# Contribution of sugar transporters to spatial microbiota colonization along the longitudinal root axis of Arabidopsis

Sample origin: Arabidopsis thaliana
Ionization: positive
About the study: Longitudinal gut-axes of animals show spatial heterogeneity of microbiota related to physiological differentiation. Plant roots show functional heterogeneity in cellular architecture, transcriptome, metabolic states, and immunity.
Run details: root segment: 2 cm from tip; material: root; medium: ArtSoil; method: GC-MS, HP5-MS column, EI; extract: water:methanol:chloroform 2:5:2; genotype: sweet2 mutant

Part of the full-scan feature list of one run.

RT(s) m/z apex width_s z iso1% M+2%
478 281.0 2.3e4 1 1 27 17
479 144.1 6.9e4 1 1 15 8
479 218.1 1.5e4 2 1 26 11
486 211.0 4.5e4 1 1 18 10
490 281.0 8.0e4 1 1 29 19
490 369.1 2.5e4 1 1 39 25
490 189.1 8.4e4 1 1 21 11
490 171.1 1.1e5 2 1 17 14
490 99.0 2.2e4 2 - - -
496 73.1 8.9e4 2 1 10 -
496 117.1 5.1e4 1 1 14 11
496 116.1 2.4e4 1 - - -
497 131.1 6.5e4 1 1 13 12
499 179.0 5.1e4 1 1 16 6
499 105.0 2.6e4 1 - - -
499 135.0 2.5e4 2 1 17 7
500 110.0 3.4e4 1 1 5 -
500 336.0 2.1e4 1 1 20 10
505 65.1 1.6e4 2 - - -
505 175.1 5.0e5 2 1 15 1
505 190.1 9.6e4 2 1 16 2
505 91.0 2.2e4 2 1 10 7
507 85.1 2.5e4 2 1 10 -
507 71.1 1.9e4 2 - - -
507 201.1 3.3e4 1 1 17 6
507 117.0 2.0e4 2 - - -
510 131.1 2.9e4 2 - - -
511 84.1 3.2e4 2 - - -
514 174.1 8.2e4 2 - - -
514 175.1 1.9e4 1 - - -
517 158.1 2.2e4 1 - - -
518 71.1 4.1e4 2 - - -
518 85.1 3.3e4 2 1 9 -
519 205.1 4.7e5 1 1 20 -
519 117.0 1.6e5 1 1 13 -
519 103.0 1.4e5 2 1 13 21
519 218.1 1.3e5 1 1 23 10
519 204.1 5.5e4 1 - - -
519 129.0 3.6e4 2 - - -
519 203.1 3.4e4 1 - - -
519 116.0 1.9e4 2 - - -
519 217.1 1.8e4 1 - - -
519 101.0 1.8e4 2 - - -
519 147.1 7.2e5 2 1 16 10
519 177.0 5.9e4 2 - - -
519 89.0 1.6e4 2 - - -
519 87.0 1.6e4 2 - - -
519 293.2 1.5e4 1 1 30 23
519 299.1 8.4e6 2 1 34 20
519 73.1 1.5e6 2 1 9 8
519 207.0 5.6e5 2 1 20 16
519 133.0 4.2e5 2 1 16 -
519 193.0 3.7e5 2 1 19 21
519 191.0 3.1e5 2 1 21 -
519 211.0 2.6e5 1 1 15 9
519 225.0 2.6e5 1 1 17 -
519 135.0 1.4e5 2 1 12 -
519 131.0 1.2e5 2 - - -
519 151.0 8.3e4 2 1 11 12
519 227.0 8.0e4 2 1 15 8
519 221.1 7.6e4 1 1 24 19
519 115.0 5.7e4 2 - - -
519 119.0 5.6e4 2 - - -
519 181.0 5.1e4 2 1 14 24
519 137.0 4.3e4 2 1 10 9
519 313.2 4.3e4 1 - - -
519 179.0 4.2e4 2 1 22 -
519 77.0 3.7e4 2 - - -
519 165.0 3.6e4 2 1 19 -
519 121.0 3.5e4 2 1 12 30
519 253.0 3.5e4 1 1 24 -
519 267.0 3.4e4 1 1 26 -
519 163.0 2.6e4 2 1 18 -
519 132.1 2.4e4 2 - - -
519 166.9 1.8e4 2 1 14 -
520 314.1 2.2e6 1 1 26 14
520 283.0 6.6e5 1 1 24 15
520 189.0 9.4e4 2 1 23 -
520 269.0 8.0e4 1 1 21 14
520 255.0 2.9e4 1 1 22 13
523 146.1 1.8e4 1 - - -
524 173.1 2.7e4 1 1 14 -
524 131.0 2.5e4 2 - - -
532 158.1 1.5e4 1 1 16 5
541 174.1 1.9e5 1 1 19 8
541 86.0 1.9e4 2 - - -
541 248.1 4.1e4 2 - - -
542 147.1 5.4e5 2 1 16 9
542 73.1 1.3e5 2 1 10 -
542 172.0 2.5e4 1 - - -
542 133.0 1.6e4 2 - - -
542 247.1 8.1e4 1 - - -
546 341.0 3.2e4 2 1 35 26
546 429.1 1.6e4 1 1 39 -
548 71.1 1.8e4 2 - - -
556 227.1 1.5e4 1 1 17 7
557 73.1 1.4e5 2 1 10 -
557 103.1 4.1e4 1 1 12 8
557 148.1 3.7e4 2 - - -
557 102.0 2.9e4 1 - - -
557 149.0 2.0e4 2 1 14 6
557 189.1 1.2e5 1 1 22 11
557 292.1 1.0e5 1 1 28 15
557 205.1 4.2e4 1 1 21 18
557 133.0 3.2e4 1 - - -
557 117.0 2.2e4 2 1 14 16
557 307.1 2.1e4 1 1 28 14
563 245.0 4.9e4 1 1 20 10
570 215.1 3.9e4 1 1 21 7
571 73.1 5.6e4 2 1 9 -
571 115.1 4.3e5 1 1 9 7
571 97.1 4.0e5 1 1 9 4
571 127.1 2.4e5 1 - - -
571 129.1 1.7e5 1 1 11 15
571 69.1 1.3e5 1 - - -
571 111.1 9.4e4 1 1 10 28
571 128.1 8.7e4 1 - - -
571 109.1 8.0e4 1 - - -
571 72.1 5.3e4 1 - - -
571 71.1 5.1e4 1 - - -
571 83.1 4.0e4 1 - - -
571 85.1 2.7e4 1 - - -
571 114.1 2.7e4 1 - - -
571 84.1 2.4e4 1 - - -
571 96.1 1.7e4 1 - - -
571 70.1 1.7e4 1 - - -
571 95.1 1.7e4 1 - - -
571 145.1 4.4e5 1 1 10 -
571 87.1 3.5e4 1 1 7 20
571 201.2 3.1e4 1 1 13 3
571 110.1 1.9e4 1 - - -
571 174.1 2.2e4 1 - - -
576 193.0 2.5e4 1 1 18 9
576 149.1 2.6e4 2 1 15 27
576 119.0 1.6e4 2 1 13 4
576 73.1 2.0e5 2 1 10 -
576 100.1 6.3e4 1 - - -
576 188.1 5.5e4 1 - - -
576 189.1 2.2e4 1 - - -
576 116.1 2.2e4 2 - - -
576 133.0 2.0e4 1 - - -
576 204.1 5.8e5 1 1 20 9
576 218.1 3.4e5 1 1 19 8
576 278.1 4.3e4 1 1 27 14
576 306.1 2.6e4 1 1 26 15
576 216.1 1.8e4 1 - - -
579 156.1 5.7e4 1 1 15 6
589 117.1 1.8e4 2 1 12 9
590 201.1 2.7e4 1 1 19 -
594 218.1 1.2e5 2 - - -
594 219.1 1.1e5 2 1 25 11
594 73.1 9.6e4 2 1 11 -
594 117.1 6.2e4 2 1 11 5
594 291.1 4.6e4 1 - - -
594 292.1 2.8e4 1 - - -
594 101.0 2.7e4 2 - - -
594 71.1 7.6e4 2 1 9 -
594 85.1 5.7e4 2 1 10 9
594 128.1 1.8e4 2 - - -
595 99.1 1.7e4 2 - - -
600 221.1 3.0e4 2 1 23 13
600 187.1 1.7e4 1 1 15 11
602 201.1 3.1e4 2 1 19 6
613 73.1 3.9e4 2 1 13 -
613 160.1 3.8e4 2 1 14 6
613 130.0 1.6e4 2 - - -
624 218.1 4.0e4 2 1 20 10
628 243.1 2.1e4 2 1 21 12
638 350.1 1.9e4 2 1 37 23
647 155.1 2.8e4 2 1 16 5
655 129.0 1.8e4 2 - - -
656 147.1 1.2e6 2 1 16 10
656 73.1 1.1e6 2 1 9 11
656 233.1 6.3e5 2 1 20 9
656 245.1 3.3e5 2 1 20 11
656 189.1 2.5e5 2 - - -
656 190.1 2.1e5 2 - - -
656 133.0 1.7e5 2 1 15 10
656 191.1 1.6e5 2 1 23 8
656 335.1 1.4e5 2 1 29 15
656 175.0 1.4e5 2 1 18 18
656 307.1 1.1e5 2 1 30 14
656 101.0 1.0e5 2 1 12 12
656 265.1 9.9e4 2 1 25 13
656 217.1 9.3e4 2 1 20 13
656 263.1 7.7e4 2 1 25 -
656 117.0 7.4e4 2 1 12 15
656 171.0 7.3e4 2 1 14 17
656 131.0 5.8e4 2 - - -
656 306.1 5.5e4 2 - - -
656 319.1 4.8e4 2 1 27 14
656 221.1 4.3e4 2 1 24 13
656 143.0 4.1e4 2 1 17 20
656 72.1 3.6e4 2 - - -
656 305.1 3.2e4 2 - - -
656 203.0 1.9e4 2 - - -
656 116.0 1.7e4 2 - - -
661 174.1 1.9e4 2 - - -
662 73.1 5.5e4 2 1 10 -
662 117.1 3.8e4 2 1 14 8
662 116.1 2.2e4 2 - - -
667 159.1 1.8e5 2 1 17 5
667 73.1 1.1e5 2 1 11 -
667 83.1 9.7e4 2 1 9 3
667 155.1 9.4e4 2 1 13 5
667 97.1 8.7e4 2 1 9 7
667 75.0 7.0e4 2 1 9 -
667 216.1 6.7e4 2 1 25 6
667 245.1 5.8e4 2 1 24 8
667 143.0 5.6e4 2 1 15 25
667 215.1 5.5e4 2 - - -
667 69.0 4.1e4 2 - - -
667 117.0 3.8e4 2 1 10 10
667 139.1 3.7e4 2 1 12 26
667 231.1 2.6e4 2 1 19 9
667 125.1 2.4e4 2 1 17 -
667 213.1 2.4e4 2 - - -
667 111.1 2.3e4 2 1 15 -
667 127.1 2.0e4 2 1 15 -
667 129.0 1.8e4 2 - - -
667 229.1 1.5e4 2 1 20 -
668 191.1 1.8e4 2 1 19 10
674 217.1 2.5e4 2 - - -
675 232.1 4.7e5 2 1 20 9
675 218.1 8.7e4 2 1 21 9
675 100.1 6.4e4 2 1 13 6
675 202.0 3.9e4 2 1 21 24
675 188.1 3.4e4 2 - - -
675 117.0 2.0e4 2 1 15 17
676 73.1 2.8e5 3 1 10 -
676 133.0 1.9e4 3 - - -
676 156.1 1.1e6 2 1 14 5
676 147.1 2.0e5 3 1 16 9
676 258.1 1.2e5 2 1 22 10
676 230.1 8.9e4 2 1 22 -
676 121.6 1.7e4 2 - - -
677 174.1 5.8e4 2 - - -
677 84.1 5.1e4 2 - - -
680 174.1 8.8e4 2 1 20 9
680 304.1 2.9e4 2 - - -
683 213.1 1.9e4 2 1 18 -
683 173.1 6.5e4 2 1 19 6
683 73.1 6.2e4 2 1 11 -
683 155.1 5.0e4 2 - - -
683 97.1 4.6e4 2 1 9 22
683 117.0 3.3e4 2 1 11 10
683 229.2 2.4e4 2 1 19 -
683 245.1 2.2e4 2 1 22 6
683 159.1 2.2e4 2 1 15 9
683 231.1 2.1e4 2 1 19 8
683 83.1 1.9e4 2 - - -
683 157.0 1.9e4 2 1 19 -
684 314.1 1.6e4 2 1 31 17
688 263.2 1.8e5 2 1 24 6
688 278.2 3.2e4 2 1 23 7
691 239.0 3.1e4 1 1 24 11
691 342.1 1.9e4 1 1 31 16
697 243.2 3.2e4 1 1 24 7
698 221.0 1.6e4 2 1 25 15
707 383.2 2.4e4 2 1 32 10
707 363.1 2.1e4 2 1 24 7
708 133.1 1.8e4 2 - - -
708 148.1 2.3e5 2 1 14 -
708 174.1 1.0e5 2 1 15 5
716 306.1 2.6e4 2 - - -
716 205.1 2.3e4 2 1 22 -
716 117.0 2.1e4 2 1 16 9
722 156.1 1.2e5 2 - - -
722 157.1 4.2e4 2 - - -
722 73.1 7.4e4 2 1 11 -
723 342.2 6.5e4 2 1 32 17
723 239.0 4.6e4 1 1 22 11
728 142.1 1.6e4 2 - - -
731 129.1 2.6e4 2 - - -
731 246.1 5.4e5 2 1 21 10
731 73.1 1.4e5 2 1 10 -
731 128.1 1.0e5 2 - - -
731 156.1 8.0e4 2 1 17 16
731 230.1 5.5e4 2 1 21 12
731 348.2 4.0e4 2 1 29 15
731 84.0 3.0e4 2 1 14 8
731 218.1 2.5e4 2 1 24 12
731 100.1 2.3e4 2 - - -
731 363.2 1.9e4 2 1 30 16
731 204.1 1.7e4 2 1 24 11
731 133.0 1.6e4 2 - - -
731 258.1 1.6e4 2 1 24 13
737 61.0 6.2e4 2 - - -
737 110.1 2.9e4 2 1 13 -
737 218.1 2.3e4 2 1 20 10
737 108.1 1.8e4 2 - - -
737 96.1 9.4e4 2 - - -
737 138.1 4.0e4 1 1 10 -
737 185.1 3.4e4 2 1 14 6
737 69.1 2.6e4 2 - - -
737 83.1 2.3e4 2 - - -
737 82.1 1.9e4 2 - - -
737 97.1 1.5e4 2 1 12 -
741 174.1 1.7e4 2 - - -
758 217.1 1.7e4 2 - - -
760 73.1 8.3e4 2 - - -
760 231.1 5.1e4 2 1 21 11
760 116.1 5.1e4 2 - - -
760 132.1 3.0e4 2 - - -
760 141.1 2.9e4 2 1 17 12
760 188.1 2.6e4 2 - - -
760 117.1 2.4e4 2 - - -
769 103.0 1.5e4 2 1 12 -
770 217.1 1.5e4 2 1 23 13
772 173.1 7.8e4 2 1 14 8
772 156.1 5.2e4 2 - - -
772 155.1 4.3e4 2 - - -
772 131.0 1.9e4 2 - - -
775 277.2 3.9e4 2 1 23 8
775 292.2 1.8e4 2 1 26 7
778 73.1 5.3e4 3 - - -
778 160.1 2.4e4 2 - - -
778 97.1 2.2e4 2 1 14 24
778 277.1 1.7e4 2 1 27 14
781 100.1 4.0e4 2 1 10 -
782 204.1 7.2e4 1 1 22 9
782 217.1 6.9e4 1 1 22 9
782 73.1 6.5e4 2 - - -
782 191.1 1.5e4 2 1 18 12
782 333.2 1.9e4 1 1 30 15
795 147.1 3.0e5 3 1 17 9
795 217.1 2.7e5 2 - - -
795 73.1 2.4e5 2 1 10 -
795 205.1 1.4e5 2 1 21 12
795 319.2 1.3e5 2 1 30 15
795 227.1 1.1e5 1 1 24 19
795 103.1 9.5e4 2 1 10 6
795 203.1 9.1e4 2 - - -
795 218.1 7.6e4 2 - - -
795 204.1 6.1e4 2 - - -
795 189.1 5.5e4 2 - - -
795 317.2 4.7e4 2 1 32 -
795 156.1 4.1e4 2 - - -
795 117.0 4.0e4 2 1 13 11
795 133.0 2.9e4 2 - - -
795 191.1 2.5e4 2 1 19 10
795 277.1 2.4e4 2 1 31 19
795 131.0 2.3e4 2 - - -
795 332.1 2.1e4 2 1 33 18
795 216.1 2.0e4 2 - - -
795 157.0 1.9e4 2 - - -
795 190.1 1.7e4 2 - - -
795 126.0 1.6e4 2 - - -
796 307.1 8.2e4 2 1 30 14
796 129.0 6.4e4 2 - - -
796 219.1 2.9e4 2 1 18 29
796 243.1 2.2e4 2 - - -
796 128.1 3.5e4 2 - - -
796 130.0 1.5e4 2 - - -
796 155.1 5.2e4 2 - - -
796 186.1 4.8e4 2 1 17 -
796 171.0 1.7e4 2 - - -
806 117.0 2.5e4 2 1 15 10
811 292.1 2.5e4 2 - - -
811 217.1 6.1e4 2 - - -
811 103.1 3.1e4 3 1 11 -
811 333.1 2.8e4 2 - - -
811 205.1 5.2e4 2 1 20 19
811 117.0 1.6e4 3 - - -
812 299.1 3.2e4 1 1 29 -
812 357.1 2.8e4 1 1 30 17
814 156.1 1.3e6 2 1 15 5
814 155.1 5.4e5 2 - - -
814 73.1 5.0e5 2 - - -
814 75.0 1.4e5 2 1 8 10
814 128.1 9.6e4 2 - - -
814 74.1 6.7e4 2 - - -
814 145.1 6.5e4 2 - - -
814 114.1 5.2e4 2 - - -
814 126.1 5.0e4 2 - - -
814 139.1 4.4e4 2 - - -
814 116.0 3.5e4 2 - - -
814 142.1 3.5e4 2 - - -
814 115.0 3.2e4 2 - - -
814 188.1 3.0e4 2 - - -
814 132.0 2.7e4 2 - - -
814 228.1 2.3e4 2 - - -
814 216.1 2.2e4 2 - - -
814 244.1 2.1e4 2 - - -
814 72.1 2.0e4 2 - - -
814 146.1 1.7e4 2 - - -
814 101.0 1.6e4 3 - - -
814 245.1 4.2e5 1 1 22 9
814 147.1 3.2e5 3 1 18 13
814 203.1 1.7e5 1 1 25 -
814 347.2 1.1e5 1 1 29 16
814 131.1 9.4e4 2 - - -
814 229.1 7.1e4 2 - - -
814 227.1 5.6e4 2 - - -
814 133.0 4.6e4 2 - - -
814 100.1 4.4e4 2 - - -
814 230.1 4.2e4 1 - - -
814 362.2 4.1e4 1 1 31 16
814 301.1 4.0e4 2 - - -
814 273.1 3.7e4 2 1 25 13
